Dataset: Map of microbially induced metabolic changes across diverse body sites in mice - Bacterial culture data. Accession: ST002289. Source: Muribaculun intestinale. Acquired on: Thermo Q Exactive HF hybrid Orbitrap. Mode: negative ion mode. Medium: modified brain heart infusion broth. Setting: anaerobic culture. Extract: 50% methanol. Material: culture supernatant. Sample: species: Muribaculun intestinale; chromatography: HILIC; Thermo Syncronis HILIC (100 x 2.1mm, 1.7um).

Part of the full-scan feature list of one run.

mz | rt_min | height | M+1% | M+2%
157.870 | 4.93 | 4.0e4 | - | -
218.816 | 4.93 | 2.2e4 | - | -
351.103 | 4.94 | 3.2e4 | - | -
305.917 | 4.94 | 1.9e4 | - | -
125.046 | 4.94 | 1.7e4 | - | -
246.097 | 4.94 | 1.5e4 | - | -
305.069 | 4.95 | 1.2e5 | 14 | -
356.127 | 4.95 | 8.1e4 | 16 | -
404.181 | 4.95 | 5.2e4 | 23 | -
600.247 | 4.95 | 3.7e4 | 36 | -
185.949 | 4.95 | 3.4e4 | - | -
326.108 | 4.95 | 3.3e4 | - | -
413.181 | 4.95 | 2.3e4 | - | -
317.134 | 4.95 | 2.1e4 | - | -
273.977 | 4.95 | 1.7e4 | - | -
207.050 | 4.95 | 1.6e4 | - | -
103.040 | 4.95 | 1.6e4 | - | -
239.027 | 4.95 | 1.6e4 | - | -
390.115 | 4.95 | 1.3e4 | - | -
340.150 | 4.95 | 1.3e4 | - | -
508.275 | 4.97 | 2.7e4 | 28 | -
345.129 | 4.97 | 2.4e4 | - | -
117.030 | 4.97 | 1.5e4 | - | -
98.024 | 4.97 | 1.3e4 | - | -
406.142 | 4.98 | 5.1e4 | 22 | -
303.919 | 4.98 | 2.5e4 | - | -
201.801 | 4.98 | 2.4e4 | - | -
396.114 | 4.99 | 5.9e4 | 18 | -
303.049 | 4.99 | 4.7e4 | - | -
116.035 | 4.99 | 4.2e4 | - | -
116.920 | 4.99 | 3.2e4 | - | -
339.896 | 4.99 | 2.8e4 | - | -
74.024 | 4.99 | 2.6e4 | - | -
330.068 | 4.99 | 2.3e4 | - | -
447.135 | 4.99 | 2.2e4 | - | -
746.358 | 4.99 | 1.8e4 | - | -
259.815 | 4.99 | 1.5e4 | - | -
305.046 | 4.99 | 1.4e4 | - | -
535.152 | 4.99 | 1.2e4 | - | -
270.909 | 4.99 | 1.2e4 | - | -
348.132 | 5.00 | 9.0e4 | 12 | 26
335.059 | 5.00 | 7.4e4 | 10 | -
255.821 | 5.00 | 5.1e4 | - | -
352.088 | 5.00 | 5.0e4 | 16 | -
214.032 | 5.00 | 3.1e4 | - | -
341.893 | 5.00 | 2.7e4 | - | -
397.171 | 5.00 | 2.7e4 | - | -
268.069 | 5.00 | 1.8e4 | - | -
440.067 | 5.00 | 1.6e4 | - | -
380.143 | 5.00 | 1.4e4 | - | -
413.002 | 5.00 | 1.4e4 | - | -
461.181 | 5.00 | 1.4e4 | - | -
207.050 | 5.00 | 1.3e4 | - | -
241.082 | 5.01 | 9.5e4 | 10 | -
373.124 | 5.01 | 7.1e4 | - | -
319.095 | 5.01 | 5.6e4 | - | -
257.818 | 5.01 | 5.1e4 | - | -
456.179 | 5.01 | 3.7e4 | 20 | -
181.071 | 5.01 | 2.0e4 | - | -
226.082 | 5.01 | 2.0e4 | - | -
275.087 | 5.01 | 1.8e4 | - | -
223.071 | 5.04 | 7.6e4 | 7 | -
132.030 | 5.04 | 6.9e4 | - | -
246.061 | 5.04 | 4.9e4 | - | -
180.066 | 5.04 | 4.9e4 | - | -
118.924 | 5.04 | 4.8e4 | - | -
745.354 | 5.04 | 4.5e4 | - | -
159.869 | 5.04 | 3.3e4 | - | -
242.102 | 5.04 | 2.0e4 | - | -
326.090 | 5.05 | 2.9e4 | - | -
411.223 | 5.05 | 2.6e4 | - | -
169.011 | 5.05 | 2.5e4 | - | -
209.066 | 5.05 | 2.1e4 | - | -
353.109 | 5.05 | 1.9e4 | - | -
375.129 | 5.05 | 1.8e4 | - | -
419.156 | 5.05 | 1.7e4 | - | -
278.827 | 5.05 | 1.3e4 | - | -
336.119 | 5.06 | 1.0e5 | 15 | -
334.116 | 5.06 | 4.2e4 | - | -
361.135 | 5.06 | 2.6e4 | - | -
346.139 | 5.07 | 5.5e4 | 24 | -
249.807 | 5.07 | 4.0e4 | - | -
230.066 | 5.07 | 2.3e4 | - | -
383.156 | 5.07 | 1.5e4 | - | -
336.113 | 5.07 | 1.4e4 | - | -
169.833 | 5.08 | 3.2e4 | - | -
381.084 | 5.08 | 2.6e4 | - | -
188.932 | 5.08 | 2.3e4 | - | -
582.312 | 5.08 | 2.1e4 | - | -
230.012 | 5.08 | 1.9e4 | - | -
201.039 | 5.08 | 1.4e4 | - | -
187.024 | 5.10 | 9.6e4 | 6 | -
159.869 | 5.10 | 4.3e4 | - | -
397.207 | 5.10 | 2.2e4 | 24 | -
375.139 | 5.10 | 1.6e4 | - | -
171.831 | 5.10 | 1.3e4 | - | -
184.072 | 5.11 | 1.1e5 | - | -
228.098 | 5.11 | 1.0e5 | 8 | -
84.990 | 5.11 | 5.7e4 | - | -
167.836 | 5.11 | 3.1e4 | - | -
